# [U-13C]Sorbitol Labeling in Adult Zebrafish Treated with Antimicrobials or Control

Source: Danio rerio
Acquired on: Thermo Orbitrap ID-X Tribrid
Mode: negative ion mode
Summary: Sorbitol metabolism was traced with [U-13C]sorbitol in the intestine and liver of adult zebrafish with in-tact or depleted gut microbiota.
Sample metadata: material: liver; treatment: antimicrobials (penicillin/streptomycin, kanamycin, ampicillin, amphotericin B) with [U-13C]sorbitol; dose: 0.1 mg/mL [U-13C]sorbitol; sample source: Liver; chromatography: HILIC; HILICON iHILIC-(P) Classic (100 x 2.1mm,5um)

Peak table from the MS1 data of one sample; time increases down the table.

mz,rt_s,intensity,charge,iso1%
211.097,90,2.0e4,-,-
261.134,90,1.8e4,-,-
384.149,90,1.8e4,-,-
530.912,90,1.8e4,-,-
162.023,90,1.7e4,-,-
329.190,90,1.6e4,-,-
380.175,90,1.6e4,-,-
316.123,90,1.3e4,-,-
438.196,90,1.3e4,-,-
197.082,90,1.3e4,-,-
257.139,90,1.2e4,-,-
246.080,90,1.2e4,-,-
345.191,90,1.2e4,-,-
109.040,90,9.8e3,-,-
582.378,90,1.1e5,1,37
580.362,90,1.1e5,1,30
524.300,90,1.1e5,1,34
436.283,90,1.1e5,1,27
476.278,90,1.0e5,1,27
220.065,90,1.0e5,-,-
506.325,90,9.4e4,1,46
132.827,90,8.6e4,-,-
466.294,90,8.6e4,1,26
578.346,90,8.0e4,1,51
545.279,90,7.7e4,1,40
132.825,90,7.0e4,-,-
145.087,90,6.5e4,-,-
129.092,90,6.4e4,-,-
360.148,90,5.8e4,-,-
159.102,90,5.4e4,-,-
508.341,90,4.6e4,1,29
397.187,90,4.4e4,-,-
464.314,90,4.3e4,-,-
465.321,90,4.2e4,-,-
163.076,90,4.2e4,-,-
626.346,90,3.5e4,1,55
199.097,90,3.2e4,-,-
328.122,90,3.0e4,-,-
447.311,90,2.8e4,-,-
242.049,90,2.8e4,-,-
412.180,90,2.6e4,-,-
187.134,90,2.5e4,-,-
133.076,90,2.4e4,-,-
215.092,90,1.8e4,-,-
462.299,90,1.7e4,-,-
256.065,90,1.7e4,-,-
512.269,90,1.5e4,-,-
229.144,90,1.4e4,-,-
619.288,90,1.4e4,-,-
228.160,90,1.3e4,-,-
608.393,90,1.3e4,-,-
221.082,90,1.3e4,-,-
408.206,90,1.3e4,-,-
201.149,90,1.2e4,-,-
239.119,90,1.1e4,-,-
254.049,90,1.1e4,-,-
259.064,90,9.7e3,-,-
273.134,90,7.2e3,-,-
143.071,91,5.9e4,-,-
173.423,91,5.1e4,-,-
266.588,91,4.6e4,-,-
264.091,91,3.2e4,-,-
169.087,91,3.0e4,-,-
568.362,91,2.9e4,-,-
228.033,91,2.0e4,-,-
214.145,91,1.7e4,-,-
203.128,91,1.7e4,-,-
132.951,91,1.6e4,-,-
172.098,91,1.5e4,-,-
173.082,91,3.6e4,-,-
175.097,91,2.2e4,-,-
492.309,91,1.7e4,-,-
101.061,91,1.6e4,-,-
552.330,91,1.5e4,-,-
296.096,91,1.2e4,-,-
213.015,91,9.8e3,-,-
531.820,91,8.7e3,-,-
295.192,91,6.4e3,-,-
406.190,91,5.6e3,-,-
613.303,92,2.6e4,-,-
818.591,92,1.5e4,-,-
217.108,92,1.1e4,-,-
221.155,92,1.0e4,-,-
154.087,92,1.0e4,-,-
213.077,92,6.4e3,-,-
247.082,92,5.3e3,-,-
183.066,92,4.9e3,-,-
247.118,92,4.8e3,-,-
325.166,92,4.3e3,-,-
369.068,92,9.5e3,-,-
229.108,92,8.8e3,-,-
245.103,92,6.6e3,-,-
231.123,92,6.2e3,-,-
525.283,92,5.4e3,-,-
74.025,92,4.4e3,-,-
180.033,92,3.0e4,-,-
96.970,93,1.3e4,-,-
203.092,93,1.2e4,-,-
116.072,93,8.5e3,-,-
99.020,93,6.1e3,-,-
135.030,93,4.4e3,-,-
85.029,93,4.0e3,-,-
304.236,93,3.9e3,-,-
203.023,93,3.8e3,-,-
271.155,93,3.7e3,-,-
174.956,93,3.2e4,-,-
180.030,93,2.1e4,-,-
201.025,93,1.7e4,-,-
141.020,93,1.5e4,-,-
141.019,93,1.1e4,-,-
201.076,93,8.4e3,-,-
173.045,93,4.8e3,-,-
114.936,93,4.8e3,-,-
234.080,94,4.5e4,-,-
131.071,94,2.4e4,-,-
147.946,94,5.2e3,-,-
158.082,94,4.2e3,-,-
614.307,94,3.6e3,-,-
127.076,94,3.3e3,-,-
161.082,94,6.5e3,-,-
105.019,94,3.5e3,-,-
170.082,94,3.4e3,-,-
134.865,94,3.3e3,-,-
171.066,95,1.6e4,-,-
96.970,95,4.6e3,-,-
123.902,96,1.8e4,-,-
147.030,96,7.9e3,-,-
125.900,96,6.5e3,-,-
116.072,96,4.1e3,-,-
255.123,96,3.3e3,-,-
138.019,97,6.7e3,-,-
89.024,97,9.9e4,1,2
189.114,97,4.1e3,-,-
284.269,100,3.4e3,-,-
156.998,101,3.7e3,-,-
103.040,101,4.8e4,-,-
162.982,102,4.5e4,-,-
87.009,102,6.4e3,-,-
141.020,104,1.3e4,-,-
137.024,105,6.7e3,-,-
127.001,105,3.7e3,-,-
175.061,105,1.9e4,-,-
146.966,106,8.4e3,-,-
83.025,106,6.0e3,-,-
147.066,106,3.9e3,-,-
127.015,107,6.5e3,-,-
134.894,108,5.0e3,-,-
111.020,109,3.8e3,-,-
583.380,113,4.7e3,-,-
580.362,114,1.1e4,1,35
578.347,114,7.6e3,-,-
156.005,114,3.5e3,-,-
258.000,114,7.4e3,-,-
155.005,114,5.7e3,-,-
112.988,114,4.6e3,-,-
761.582,115,4.1e3,-,-
465.321,115,3.3e3,-,-
143.991,115,7.7e3,-,-
121.030,115,4.4e3,-,-
356.171,116,2.2e4,1,21
396.087,116,4.9e3,-,-
330.252,116,3.8e3,-,-
157.051,116,1.1e5,-,-
864.576,116,2.6e4,1,52
76.970,116,1.3e4,-,-
146.966,116,8.2e3,-,-
182.046,116,5.4e3,-,-
329.153,116,5.4e3,-,-
143.021,116,4.6e3,-,-
612.335,116,4.3e3,-,-
892.606,116,3.9e3,-,-
843.595,116,3.7e3,-,-
114.936,116,3.7e3,-,-
134.047,116,3.5e3,-,-
818.591,117,1.4e4,1,50
816.576,117,1.3e4,-,-
890.591,117,6.0e3,1,44
838.560,117,5.9e3,1,70
532.272,117,4.8e3,-,-
844.607,117,4.0e3,-,-
165.019,117,3.3e3,-,-
481.237,117,3.3e3,-,-
172.958,117,1.2e4,-,-
113.061,117,1.0e4,-,-
232.979,117,5.2e3,-,-
113.000,117,5.2e3,-,-
130.957,117,5.0e3,-,-
302.220,117,4.6e3,-,-
842.591,117,4.2e3,-,-
183.004,117,3.8e3,-,-
517.299,117,3.7e3,-,-
307.166,117,3.5e3,-,-
156.991,118,2.3e4,-,-
142.051,118,7.1e3,-,-
189.113,118,6.6e3,-,-
531.256,118,6.5e3,-,-
116.072,118,6.9e3,-,-
158.054,118,5.5e3,-,-
105.020,118,5.3e3,-,-
308.027,118,4.6e3,-,-
